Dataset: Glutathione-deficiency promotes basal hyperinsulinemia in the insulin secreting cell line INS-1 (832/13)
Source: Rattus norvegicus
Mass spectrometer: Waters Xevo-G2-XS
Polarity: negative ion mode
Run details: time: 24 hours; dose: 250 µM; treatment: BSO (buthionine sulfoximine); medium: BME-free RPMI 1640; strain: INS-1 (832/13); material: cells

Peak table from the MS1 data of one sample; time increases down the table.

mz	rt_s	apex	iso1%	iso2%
385.295	40	6.2e3	-	-
172.957	40	6.1e3	-	-
334.204	40	5.0e4	19	-
320.189	40	4.5e4	-	-
1097.743	40	3.5e4	60	36
182.044	40	2.5e4	-	-
867.816	40	2.4e4	-	-
239.201	40	2.3e4	-	-
332.169	40	1.6e4	24	-
1143.726	40	1.6e4	74	71
519.437	40	1.5e4	-	-
187.096	40	1.4e4	-	-
1119.727	40	1.3e4	56	-
1121.745	40	1.3e4	54	68
1095.731	40	1.1e4	68	-
138.054	40	9.4e3	-	-
893.535	40	6.5e3	-	-
195.023	40	6.1e3	-	-
227.473	41	7.1e4	-	-
857.533	41	6.9e4	42	-
843.814	41	5.1e4	-	-
505.421	41	4.1e4	30	-
829.502	41	3.2e4	39	-
855.521	41	1.1e4	51	-
367.285	41	7.0e3	-	-
1074.746	41	6.5e3	95	-
1125.769	41	6.4e3	65	-
853.508	41	5.8e3	-	-
833.533	41	8.4e4	33	-
784.519	41	7.8e4	-	-
831.518	41	5.9e4	33	-
818.025	41	4.0e4	-	-
797.175	41	3.6e4	-	-
316.085	41	3.1e4	-	-
791.998	41	3.0e4	-	-
886.608	41	1.7e4	49	-
1069.710	41	1.3e4	71	-
306.173	41	1.2e4	-	-
477.388	41	8.6e3	-	-
285.127	41	8.4e3	-	-
167.060	41	8.3e3	-	-
213.184	41	8.3e4	13	-
767.765	41	6.6e4	-	-
794.016	41	5.2e4	-	-
763.455	41	5.0e4	-	-
770.008	41	3.5e4	-	-
753.471	41	1.7e4	-	-
803.498	41	1.6e4	-	-
349.146	41	9.6e3	-	-
664.539	41	6.2e3	-	-
371.188	41	6.0e3	-	-
537.260	41	6.0e3	-	-
1051.755	41	5.4e3	-	-
739.454	42	8.6e4	38	-
774.044	42	8.5e4	36	-
357.151	42	7.8e4	22	-
755.484	42	7.2e4	37	-
747.137	42	5.6e4	-	-
321.210	42	5.5e4	-	-
729.469	42	3.9e4	-	-
743.982	42	3.1e4	-	-
713.439	42	2.6e4	43	-
343.160	42	1.9e4	-	-
434.231	42	1.2e4	-	-
727.452	42	9.4e3	-	-
491.273	42	8.7e3	-	-
546.246	42	5.3e3	-	-
661.518	42	6.3e4	45	-
691.454	42	3.9e4	-	-
197.153	42	2.1e4	-	-
677.548	42	1.6e4	42	-
689.438	42	1.5e4	-	-
476.221	42	1.3e4	-	-
462.322	42	9.4e3	-	-
189.032	42	8.7e3	-	-
353.268	42	8.5e3	-	-
377.200	42	7.9e3	-	-
185.153	42	7.8e4	-	-
234.061	42	5.6e4	25	-
675.533	42	4.3e4	45	-
313.237	42	3.6e4	-	-
378.164	42	3.4e4	-	-
417.238	42	3.0e4	33	-
515.303	42	2.8e4	-	-
341.267	42	2.2e4	-	-
399.310	42	1.9e4	-	-
360.147	42	1.6e4	-	-
373.144	42	1.1e4	-	-
355.283	42	1.1e4	-	-
449.355	42	8.1e3	-	-
122.974	42	7.3e3	-	-
419.253	43	6.2e4	-	-
391.222	43	5.2e4	-	-
597.293	43	2.6e4	-	-
347.238	43	2.3e4	-	-
415.223	43	2.1e4	-	-
351.183	43	1.4e4	-	-
140.967	43	8.5e3	-	-
203.055	43	7.5e3	-	-
733.500	43	7.8e4	-	-
